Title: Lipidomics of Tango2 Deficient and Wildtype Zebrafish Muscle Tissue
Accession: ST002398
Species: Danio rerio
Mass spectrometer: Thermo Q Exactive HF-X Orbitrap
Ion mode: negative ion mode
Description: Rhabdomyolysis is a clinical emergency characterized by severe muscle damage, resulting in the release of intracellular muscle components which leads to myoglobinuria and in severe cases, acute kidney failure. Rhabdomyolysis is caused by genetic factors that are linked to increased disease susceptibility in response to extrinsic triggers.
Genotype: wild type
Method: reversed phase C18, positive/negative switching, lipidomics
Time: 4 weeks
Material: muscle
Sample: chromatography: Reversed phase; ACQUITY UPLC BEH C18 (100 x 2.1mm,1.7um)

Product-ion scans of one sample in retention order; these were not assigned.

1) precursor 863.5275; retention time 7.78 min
mz:219.120 ab:100, mz:213.015 ab:44, mz:298.332 ab:26, mz:83.902 ab:23

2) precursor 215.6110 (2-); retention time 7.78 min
mz:125.872 ab:100, mz:157.863 ab:26, mz:194.987 ab:9, mz:126.880 ab:7, mz:219.108 ab:5, mz:166.992 ab:4, mz:182.860 ab:3, mz:128.995 ab:3
mz:170.870 ab:3, mz:195.006 ab:2

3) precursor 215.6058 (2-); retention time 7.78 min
mz:125.872 ab:100, mz:157.863 ab:31, mz:194.987 ab:10, mz:126.880 ab:7, mz:166.992 ab:5, mz:219.098 ab:5, mz:170.870 ab:4, mz:182.859 ab:4
mz:122.893 ab:3, mz:195.006 ab:2

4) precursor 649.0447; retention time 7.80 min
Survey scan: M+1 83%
mz:649.046 ab:100, mz:435.023 ab:20, mz:629.040 ab:4, mz:347.011 ab:3, mz:60.930 ab:3, mz:213.014 ab:3, mz:387.026 ab:2, mz:580.055 ab:2
mz:541.034 ab:2, mz:60.933 ab:1

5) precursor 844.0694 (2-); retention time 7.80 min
mz:844.072 ab:100, mz:215.884 ab:75, mz:347.258 ab:71, mz:255.230 ab:20, mz:810.566 ab:19, mz:281.247 ab:16, mz:282.251 ab:15, mz:365.267 ab:13
mz:301.660 ab:13, mz:293.174 ab:12

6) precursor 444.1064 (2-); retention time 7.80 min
mz:160.842 ab:100, mz:444.107 ab:39, mz:60.925 ab:3, mz:162.839 ab:3, mz:409.140 ab:3

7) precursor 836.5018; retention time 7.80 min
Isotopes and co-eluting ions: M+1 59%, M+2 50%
mz:301.217 ab:100, mz:60.927 ab:82, mz:277.219 ab:78, mz:78.958 ab:48, mz:580.058 ab:39, mz:702.466 ab:39, mz:161.992 ab:33, mz:285.925 ab:31
mz:227.176 ab:29

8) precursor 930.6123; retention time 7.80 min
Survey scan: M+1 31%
mz:281.250 ab:100, mz:702.428 ab:40, mz:241.011 ab:22, mz:78.958 ab:22, mz:184.129 ab:21, mz:153.030 ab:19, mz:758.604 ab:18, mz:82.115 ab:17
mz:265.114 ab:17

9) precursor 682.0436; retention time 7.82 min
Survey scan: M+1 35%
mz:453.034 ab:100, mz:682.044 ab:43, mz:213.015 ab:39, mz:143.011 ab:20, mz:218.983 ab:14, mz:650.054 ab:11, mz:219.009 ab:9, mz:229.011 ab:7
mz:239.012 ab:6, mz:453.106 ab:5

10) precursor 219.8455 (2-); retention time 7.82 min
mz:219.846 ab:100, mz:160.842 ab:12, mz:201.835 ab:2, mz:129.867 ab:2, mz:202.888 ab:1, mz:184.876 ab:1, mz:201.880 ab:1, mz:159.893 ab:1
mz:143.898 ab:1, mz:125.872 ab:1

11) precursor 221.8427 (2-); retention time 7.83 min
mz:221.843 ab:100, mz:162.839 ab:14, mz:203.831 ab:3, mz:176.836 ab:2, mz:204.883 ab:1, mz:154.992 ab:1, mz:203.876 ab:1, mz:219.846 ab:1
mz:184.877 ab:1, mz:186.873 ab:1

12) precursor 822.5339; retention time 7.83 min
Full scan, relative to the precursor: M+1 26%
mz:277.218 ab:100, mz:702.283 ab:8, mz:60.921 ab:8, mz:277.250 ab:8, mz:342.129 ab:5, mz:60.924 ab:5, mz:267.885 ab:4, mz:488.313 ab:4
mz:78.958 ab:4, mz:287.203 ab:4

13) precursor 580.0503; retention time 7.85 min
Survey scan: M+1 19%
mz:580.050 ab:100, mz:367.035 ab:8, mz:559.036 ab:2, mz:560.041 ab:2, mz:491.052 ab:2, mz:60.928 ab:1, mz:511.046 ab:1, mz:60.924 ab:1
mz:267.213 ab:1, mz:55.048 ab:1

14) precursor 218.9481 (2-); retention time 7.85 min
mz:160.842 ab:100, mz:174.990 ab:47, mz:198.999 ab:38, mz:178.992 ab:26, mz:198.982 ab:24, mz:129.866 ab:21, mz:170.987 ab:19, mz:201.835 ab:17
mz:190.992 ab:15, mz:175.038 ab:15

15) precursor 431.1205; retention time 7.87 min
mz:231.075 ab:100, mz:199.037 ab:66, mz:173.058 ab:43, mz:431.116 ab:17, mz:411.006 ab:14, mz:390.988 ab:7, mz:171.056 ab:7, mz:60.927 ab:6
mz:231.010 ab:5, mz:370.991 ab:4

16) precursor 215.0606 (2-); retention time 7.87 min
mz:125.872 ab:100, mz:157.863 ab:30, mz:194.987 ab:29, mz:182.860 ab:25, mz:166.992 ab:20, mz:219.117 ab:13, mz:128.995 ab:11, mz:195.007 ab:9
mz:197.119 ab:7, mz:159.042 ab:7

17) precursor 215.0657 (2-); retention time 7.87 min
mz:125.872 ab:100, mz:157.863 ab:31, mz:194.988 ab:26, mz:182.859 ab:21, mz:166.992 ab:16, mz:219.122 ab:7, mz:126.880 ab:7, mz:128.995 ab:6
mz:195.006 ab:5, mz:159.042 ab:5

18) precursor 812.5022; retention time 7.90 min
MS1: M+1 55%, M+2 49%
mz:277.218 ab:100, mz:60.925 ab:14, mz:701.902 ab:10, mz:62.033 ab:8, mz:790.134 ab:8, mz:533.846 ab:7

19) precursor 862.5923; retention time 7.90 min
mz:213.014 ab:100, mz:60.923 ab:86, mz:301.706 ab:58, mz:701.973 ab:40, mz:347.011 ab:34, mz:168.058 ab:34, mz:60.920 ab:33, mz:321.158 ab:33
mz:202.156 ab:30, mz:63.078 ab:29

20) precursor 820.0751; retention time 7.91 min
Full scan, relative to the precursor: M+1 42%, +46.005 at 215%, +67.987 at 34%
mz:820.078 ab:100, mz:520.242 ab:19, mz:388.376 ab:18, mz:121.979 ab:15

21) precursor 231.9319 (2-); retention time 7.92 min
mz:175.941 ab:100, mz:99.925 ab:86, mz:115.920 ab:65, mz:187.942 ab:63, mz:186.934 ab:54, mz:116.928 ab:52, mz:143.951 ab:49, mz:127.870 ab:34
mz:100.933 ab:33, mz:142.944 ab:33

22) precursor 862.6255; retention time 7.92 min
mz:60.926 ab:100, mz:213.014 ab:90, mz:702.373 ab:60, mz:367.019 ab:38, mz:316.106 ab:33, mz:317.126 ab:33, mz:705.622 ab:32, mz:513.096 ab:31
mz:97.047 ab:31, mz:109.844 ab:31

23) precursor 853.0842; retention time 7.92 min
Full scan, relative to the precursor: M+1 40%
mz:853.087 ab:100, mz:60.923 ab:83, mz:301.217 ab:29, mz:192.807 ab:29, mz:455.332 ab:29, mz:711.389 ab:27, mz:152.995 ab:27, mz:260.068 ab:25
mz:77.994 ab:24

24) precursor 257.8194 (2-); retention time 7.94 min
mz:221.842 ab:100, mz:219.846 ab:44, mz:257.820 ab:3

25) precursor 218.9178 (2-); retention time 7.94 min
mz:160.842 ab:100, mz:174.990 ab:90, mz:178.992 ab:51, mz:199.000 ab:45, mz:198.982 ab:35, mz:170.987 ab:27, mz:201.835 ab:24, mz:190.992 ab:22
mz:175.037 ab:19, mz:129.867 ab:17

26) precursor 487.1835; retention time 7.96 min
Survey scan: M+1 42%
mz:259.107 ab:100, mz:73.040 ab:70, mz:487.184 ab:63, mz:173.057 ab:7, mz:85.040 ab:6, mz:60.930 ab:4, mz:75.060 ab:3

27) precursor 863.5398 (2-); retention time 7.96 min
mz:219.106 ab:100, mz:435.020 ab:61, mz:629.042 ab:32, mz:436.026 ab:31, mz:650.053 ab:25

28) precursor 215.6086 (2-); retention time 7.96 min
mz:125.872 ab:100, mz:157.863 ab:30, mz:194.988 ab:13, mz:166.992 ab:8, mz:126.881 ab:8, mz:219.107 ab:7, mz:182.859 ab:5, mz:197.118 ab:4
mz:170.871 ab:4, mz:195.006 ab:4

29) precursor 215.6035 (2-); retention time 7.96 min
mz:125.872 ab:100, mz:157.862 ab:26, mz:194.987 ab:17, mz:126.880 ab:9, mz:166.992 ab:8, mz:182.860 ab:6, mz:159.042 ab:5, mz:170.871 ab:5
mz:60.747 ab:5, mz:128.996 ab:5

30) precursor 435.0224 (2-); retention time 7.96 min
mz:435.023 ab:100, mz:215.937 ab:4, mz:327.005 ab:3, mz:347.013 ab:2, mz:415.012 ab:2, mz:395.006 ab:1, mz:215.961 ab:1, mz:60.743 ab:1
mz:60.746 ab:1, mz:390.606 ab:1
